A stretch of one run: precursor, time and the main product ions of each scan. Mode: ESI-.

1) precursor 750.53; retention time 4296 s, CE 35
**Very strong, above 50% of base peak** 690.51
**Strong, 20-50%** 689.79
**Weak, below 5%** 688.95

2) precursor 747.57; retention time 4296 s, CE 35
**Very strong, above 50% of base peak** 687.61

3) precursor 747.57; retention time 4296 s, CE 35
**Very strong, above 50% of base peak** 688.67
**Medium, 5-20%** 687.56

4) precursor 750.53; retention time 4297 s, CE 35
**Very strong, above 50% of base peak** 691.50
**Strong, 20-50%** 690.70

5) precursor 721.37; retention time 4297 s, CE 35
**Very strong, above 50% of base peak** 675.20
**Strong, 20-50%** 661.59
**Medium, 5-20%** 676.13 / 397.17
**Weak, below 5%** 662.71

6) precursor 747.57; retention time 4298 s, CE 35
**Very strong, above 50% of base peak** 687.60

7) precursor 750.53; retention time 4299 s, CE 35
**Very strong, above 50% of base peak** 690.51 / 689.78

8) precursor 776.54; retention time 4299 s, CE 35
**Very strong, above 50% of base peak** 716.45

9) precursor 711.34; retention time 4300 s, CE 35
**Very strong, above 50% of base peak** 397.20
**Strong, 20-50%** 675.29 / 415.19
**Medium, 5-20%** 674.56 / 661.53 / 660.61 / 659.59 / 277.23
**Weak, below 5%** 515.21 / 454.41 / 305.18 / 287.03 / 235.02

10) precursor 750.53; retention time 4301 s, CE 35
**Very strong, above 50% of base peak** 690.51
**Strong, 20-50%** 689.76

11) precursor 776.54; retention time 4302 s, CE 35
**Very strong, above 50% of base peak** 716.45
**Weak, below 5%** 717.25

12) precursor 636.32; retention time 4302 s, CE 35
**Very strong, above 50% of base peak** 474.29
**Medium, 5-20%** 516.33 / 277.33
**Weak, below 5%** 618.40 / 546.40

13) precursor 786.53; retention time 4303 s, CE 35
**Very strong, above 50% of base peak** 700.41 / 699.46
**Medium, 5-20%** 420.39 / 419.32 / 417.41 / 415.33 / 283.41
**Weak, below 5%** 741.47 / 438.42 / 437.49 / 418.34 / 416.27 / 284.28 / 279.34

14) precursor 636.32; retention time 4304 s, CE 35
**Very strong, above 50% of base peak** 474.37
**Medium, 5-20%** 516.27 / 277.27
**Weak, below 5%** 546.37

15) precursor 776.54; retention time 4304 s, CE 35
**Very strong, above 50% of base peak** 716.44
**Weak, below 5%** 688.55

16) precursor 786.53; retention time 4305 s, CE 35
**Very strong, above 50% of base peak** 700.40 / 699.47
**Medium, 5-20%** 419.32 / 417.25 / 283.30
**Weak, below 5%** 741.55 / 437.24 / 420.38 / 418.46 / 415.23 / 281.38

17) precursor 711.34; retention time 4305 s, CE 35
**Very strong, above 50% of base peak** 397.18
**Strong, 20-50%** 675.23 / 660.62 / 415.22
**Medium, 5-20%** 692.66 / 661.53 / 659.56
**Weak, below 5%** 665.51 / 664.49 / 235.16

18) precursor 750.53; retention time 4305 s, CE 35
**Very strong, above 50% of base peak** 692.48
**Strong, 20-50%** 691.64
**Weak, below 5%** 690.45

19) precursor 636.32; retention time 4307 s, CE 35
**Very strong, above 50% of base peak** 474.31
**Medium, 5-20%** 277.32
**Weak, below 5%** 546.50 / 516.32

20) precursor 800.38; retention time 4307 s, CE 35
**Very strong, above 50% of base peak** 620.35 / 476.29
**Strong, 20-50%** 740.39 / 602.47 / 518.40 / 279.22
**Medium, 5-20%** 560.51 / 322.09
**Weak, below 5%** 782.42 / 687.83 / 638.43 / 433.29 / 415.28

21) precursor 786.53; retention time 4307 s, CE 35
**Very strong, above 50% of base peak** 700.46 / 699.47
**Medium, 5-20%** 741.49 / 437.32 / 420.43 / 419.38 / 417.29 / 415.31 / 283.27
**Weak, below 5%** 418.64 / 284.18 / 281.27 / 279.34

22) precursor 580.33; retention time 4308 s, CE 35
**Very strong, above 50% of base peak** 520.30

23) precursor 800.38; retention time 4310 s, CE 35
**Very strong, above 50% of base peak** 620.37 / 476.32 / 279.26
**Strong, 20-50%** 602.34 / 518.33
**Medium, 5-20%** 740.50 / 560.39
**Weak, below 5%** 433.25 / 415.27 / 322.23

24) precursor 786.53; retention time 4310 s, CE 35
**Very strong, above 50% of base peak** 699.44
**Medium, 5-20%** 419.26 / 417.29 / 283.35
**Weak, below 5%** 437.41 / 415.22 / 281.37

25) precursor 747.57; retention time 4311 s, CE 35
**Very strong, above 50% of base peak** 689.63
**Medium, 5-20%** 688.95
**Weak, below 5%** 687.90

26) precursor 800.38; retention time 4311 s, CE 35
**Very strong, above 50% of base peak** 620.37 / 476.35
**Strong, 20-50%** 740.45 / 621.38 / 602.36 / 518.42 / 279.27
**Medium, 5-20%** 603.42 / 560.43 / 519.48 / 477.39 / 280.32
**Weak, below 5%** 741.51 / 433.30

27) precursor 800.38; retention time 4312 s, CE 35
**Very strong, above 50% of base peak** 620.39 / 476.31 / 279.27
**Strong, 20-50%** 602.38 / 518.30
**Medium, 5-20%** 740.42 / 560.28
**Weak, below 5%** 638.43 / 433.35 / 322.12

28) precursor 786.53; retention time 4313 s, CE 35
**Very strong, above 50% of base peak** 699.40
**Medium, 5-20%** 419.34 / 417.34 / 283.38
**Weak, below 5%** 437.39 / 415.30 / 281.42 / 279.31

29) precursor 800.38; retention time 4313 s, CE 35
**Very strong, above 50% of base peak** 620.33 / 476.32 / 279.29
**Strong, 20-50%** 740.51 / 621.34 / 602.37 / 518.38 / 477.40
**Medium, 5-20%** 603.45 / 560.32 / 519.34 / 280.37
**Weak, below 5%** 561.44 / 433.36

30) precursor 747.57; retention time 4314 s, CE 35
**Very strong, above 50% of base peak** 689.63
**Medium, 5-20%** 688.99
**Weak, below 5%** 687.99 / 662.58

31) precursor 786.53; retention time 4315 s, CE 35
**Very strong, above 50% of base peak** 699.53
**Medium, 5-20%** 419.34 / 417.34 / 283.34
**Weak, below 5%** 437.42 / 415.22 / 281.28 / 279.30

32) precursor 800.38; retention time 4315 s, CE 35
**Very strong, above 50% of base peak** 620.39 / 476.37 / 279.26
**Strong, 20-50%** 740.48 / 621.45 / 602.39 / 518.36 / 477.44
**Medium, 5-20%** 603.45 / 519.37 / 280.31
**Weak, below 5%** 561.52 / 560.34 / 433.32

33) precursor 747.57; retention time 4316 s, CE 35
**Very strong, above 50% of base peak** 689.61
**Medium, 5-20%** 688.75
**Weak, below 5%** 687.67

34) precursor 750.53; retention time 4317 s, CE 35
**Very strong, above 50% of base peak** 692.59
**Strong, 20-50%** 691.66
**Medium, 5-20%** 690.50
**Weak, below 5%** 647.51 / 293.22

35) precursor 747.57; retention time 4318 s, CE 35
**Very strong, above 50% of base peak** 688.71
**Strong, 20-50%** 687.60

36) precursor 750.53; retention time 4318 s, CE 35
**Very strong, above 50% of base peak** 691.43
**Strong, 20-50%** 690.65
**Weak, below 5%** 705.09

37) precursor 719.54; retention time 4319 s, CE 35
**Very strong, above 50% of base peak** 659.55

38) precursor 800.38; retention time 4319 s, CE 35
**Very strong, above 50% of base peak** 621.38 / 477.32
**Strong, 20-50%** 741.42 / 622.40 / 620.50 / 603.45 / 519.34 / 476.40 / 280.24 / 279.19
**Medium, 5-20%** 604.39 / 602.53 / 518.33 / 478.35

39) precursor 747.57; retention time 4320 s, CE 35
**Very strong, above 50% of base peak** 687.61

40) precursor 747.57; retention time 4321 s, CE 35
**Very strong, above 50% of base peak** 688.62
**Medium, 5-20%** 687.85

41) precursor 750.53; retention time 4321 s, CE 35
**Very strong, above 50% of base peak** 691.44
**Strong, 20-50%** 690.45

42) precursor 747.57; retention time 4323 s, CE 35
**Very strong, above 50% of base peak** 687.59

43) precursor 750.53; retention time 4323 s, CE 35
**Very strong, above 50% of base peak** 690.50 / 689.74

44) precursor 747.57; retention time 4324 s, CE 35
**Very strong, above 50% of base peak** 688.68
**Medium, 5-20%** 687.59

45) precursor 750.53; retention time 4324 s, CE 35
**Very strong, above 50% of base peak** 691.48 / 690.47

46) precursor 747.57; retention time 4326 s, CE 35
**Very strong, above 50% of base peak** 687.57

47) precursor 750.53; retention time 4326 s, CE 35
**Very strong, above 50% of base peak** 690.52 / 689.74

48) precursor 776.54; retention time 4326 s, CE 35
**Very strong, above 50% of base peak** 716.55
**Medium, 5-20%** 715.86

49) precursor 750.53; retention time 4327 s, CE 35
**Very strong, above 50% of base peak** 692.56
**Strong, 20-50%** 691.68
**Weak, below 5%** 690.60

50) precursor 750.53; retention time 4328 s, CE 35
**Very strong, above 50% of base peak** 690.51 / 689.74

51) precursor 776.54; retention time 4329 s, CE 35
**Very strong, above 50% of base peak** 716.47
**Weak, below 5%** 688.51

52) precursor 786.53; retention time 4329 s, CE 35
**Very strong, above 50% of base peak** 700.47 / 699.43
**Medium, 5-20%** 419.31 / 283.40
**Weak, below 5%** 438.45 / 437.39 / 420.30 / 418.33 / 417.26 / 416.23 / 415.24 / 284.29 / 282.63 / 279.37

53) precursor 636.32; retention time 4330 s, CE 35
**Very strong, above 50% of base peak** 474.30
**Medium, 5-20%** 516.36 / 277.26
**Weak, below 5%** 618.27 / 546.20

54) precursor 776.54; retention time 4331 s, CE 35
**Very strong, above 50% of base peak** 716.54

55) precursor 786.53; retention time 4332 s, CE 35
**Very strong, above 50% of base peak** 700.52 / 699.49
**Medium, 5-20%** 420.38 / 419.32 / 417.39 / 283.30
**Weak, below 5%** 437.27 / 418.50 / 415.31 / 284.41 / 281.47 / 279.32

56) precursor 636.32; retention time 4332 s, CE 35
**Very strong, above 50% of base peak** 474.26
**Medium, 5-20%** 516.35 / 277.35
**Weak, below 5%** 588.41 / 546.38

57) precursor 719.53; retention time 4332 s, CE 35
**Very strong, above 50% of base peak** 659.58

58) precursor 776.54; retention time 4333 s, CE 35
**Very strong, above 50% of base peak** 717.51
**Strong, 20-50%** 716.59
**Medium, 5-20%** 687.73
**Weak, below 5%** 687.08

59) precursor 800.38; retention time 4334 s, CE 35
**Very strong, above 50% of base peak** 620.32 / 476.39 / 279.26
**Strong, 20-50%** 740.51 / 602.42 / 518.40
**Medium, 5-20%** 638.40
**Weak, below 5%** 782.53 / 739.80 / 560.33 / 433.38 / 415.29 / 322.07

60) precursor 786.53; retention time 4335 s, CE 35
**Very strong, above 50% of base peak** 699.44
**Strong, 20-50%** 700.45
**Medium, 5-20%** 419.43 / 417.31 / 283.30
**Weak, below 5%** 437.40 / 420.40 / 418.68 / 415.27 / 281.29 / 279.31

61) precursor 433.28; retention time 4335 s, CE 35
**Very strong, above 50% of base peak** 387.19
**Medium, 5-20%** 313.42
**Weak, below 5%** 295.33

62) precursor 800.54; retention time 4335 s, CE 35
**Very strong, above 50% of base peak** 740.40 / 620.34 / 476.31 / 279.27
**Strong, 20-50%** 602.33 / 518.35
**Medium, 5-20%** 638.36
**Weak, below 5%** 782.44 / 560.23 / 433.33 / 322.19

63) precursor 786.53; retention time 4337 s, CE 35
**Very strong, above 50% of base peak** 699.50
**Medium, 5-20%** 419.28 / 417.35 / 283.29
**Weak, below 5%** 437.38 / 435.38 / 415.36 / 279.29

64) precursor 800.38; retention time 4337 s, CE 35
**Very strong, above 50% of base peak** 620.36 / 476.31 / 279.24
**Strong, 20-50%** 740.56 / 602.39 / 518.34
**Medium, 5-20%** 638.31 / 560.48
**Weak, below 5%** 782.45 / 713.34 / 548.39 / 433.16 / 322.05

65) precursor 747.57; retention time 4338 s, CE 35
**Very strong, above 50% of base peak** 689.71
**Strong, 20-50%** 688.84
**Weak, below 5%** 687.91

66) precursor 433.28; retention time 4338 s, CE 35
**Very strong, above 50% of base peak** 387.14
**Medium, 5-20%** 313.42
**Weak, below 5%** 295.31

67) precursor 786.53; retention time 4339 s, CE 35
**Very strong, above 50% of base peak** 699.42
**Medium, 5-20%** 419.25 / 417.31
**Weak, below 5%** 437.38 / 415.37 / 283.40 / 281.35

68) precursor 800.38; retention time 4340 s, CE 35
**Very strong, above 50% of base peak** 740.40 / 620.30 / 476.38 / 279.22
**Strong, 20-50%** 602.30 / 518.38
**Medium, 5-20%** 638.29 / 560.46
**Weak, below 5%** 782.46 / 713.43 / 710.43 / 699.43 / 433.32 / 415.27

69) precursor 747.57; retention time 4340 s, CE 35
**Very strong, above 50% of base peak** 689.62
**Strong, 20-50%** 688.78
**Medium, 5-20%** 687.91

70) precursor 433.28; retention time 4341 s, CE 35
**Very strong, above 50% of base peak** 387.11
**Medium, 5-20%** 313.34
**Weak, below 5%** 295.41

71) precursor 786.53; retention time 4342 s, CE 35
**Very strong, above 50% of base peak** 699.42
**Medium, 5-20%** 419.29 / 283.39
**Weak, below 5%** 437.34 / 417.34 / 415.21 / 281.38 / 279.23

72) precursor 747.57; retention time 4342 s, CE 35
**Very strong, above 50% of base peak** 689.62
**Strong, 20-50%** 688.81

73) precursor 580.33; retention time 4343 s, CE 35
**Very strong, above 50% of base peak** 520.34

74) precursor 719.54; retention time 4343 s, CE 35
**Very strong, above 50% of base peak** 659.65

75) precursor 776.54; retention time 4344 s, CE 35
**Very strong, above 50% of base peak** 717.48
**Medium, 5-20%** 716.49 / 687.65

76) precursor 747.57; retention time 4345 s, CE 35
**Very strong, above 50% of base peak** 688.62
**Strong, 20-50%** 687.59

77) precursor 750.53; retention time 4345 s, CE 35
**Very strong, above 50% of base peak** 691.46 / 690.49

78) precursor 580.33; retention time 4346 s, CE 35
**Very strong, above 50% of base peak** 520.35

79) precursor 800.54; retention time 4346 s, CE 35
**Very strong, above 50% of base peak** 740.53 / 476.41
**Strong, 20-50%** 620.38 / 279.23
**Medium, 5-20%** 782.40 / 638.55 / 602.42 / 518.37
**Weak, below 5%** 637.93 / 560.61

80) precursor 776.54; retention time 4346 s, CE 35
**Very strong, above 50% of base peak** 717.67 / 716.98
**Medium, 5-20%** 687.46

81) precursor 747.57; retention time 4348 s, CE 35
**Very strong, above 50% of base peak** 687.56

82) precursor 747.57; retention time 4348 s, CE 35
**Very strong, above 50% of base peak** 688.64 / 687.66

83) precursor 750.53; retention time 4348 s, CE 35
**Very strong, above 50% of base peak** 691.47 / 690.50

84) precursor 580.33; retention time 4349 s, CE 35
**Very strong, above 50% of base peak** 520.33

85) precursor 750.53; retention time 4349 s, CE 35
**Very strong, above 50% of base peak** 692.58
**Strong, 20-50%** 691.56
**Medium, 5-20%** 690.94

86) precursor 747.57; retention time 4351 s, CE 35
**Very strong, above 50% of base peak** 687.57

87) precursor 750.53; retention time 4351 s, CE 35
**Very strong, above 50% of base peak** 690.50 / 689.73

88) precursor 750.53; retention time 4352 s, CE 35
**Very strong, above 50% of base peak** 691.51
**Strong, 20-50%** 690.62

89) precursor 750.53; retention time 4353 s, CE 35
**Very strong, above 50% of base peak** 690.50
**Strong, 20-50%** 689.75

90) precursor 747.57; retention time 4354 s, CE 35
**Very strong, above 50% of base peak** 687.60

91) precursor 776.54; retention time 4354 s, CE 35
**Very strong, above 50% of base peak** 716.45

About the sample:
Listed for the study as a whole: food metagenome, blank sample
Mass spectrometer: LTQ-FT (Thermo Fisher Scientific)
Sample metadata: food: Bread; organism: food metagenome
Project: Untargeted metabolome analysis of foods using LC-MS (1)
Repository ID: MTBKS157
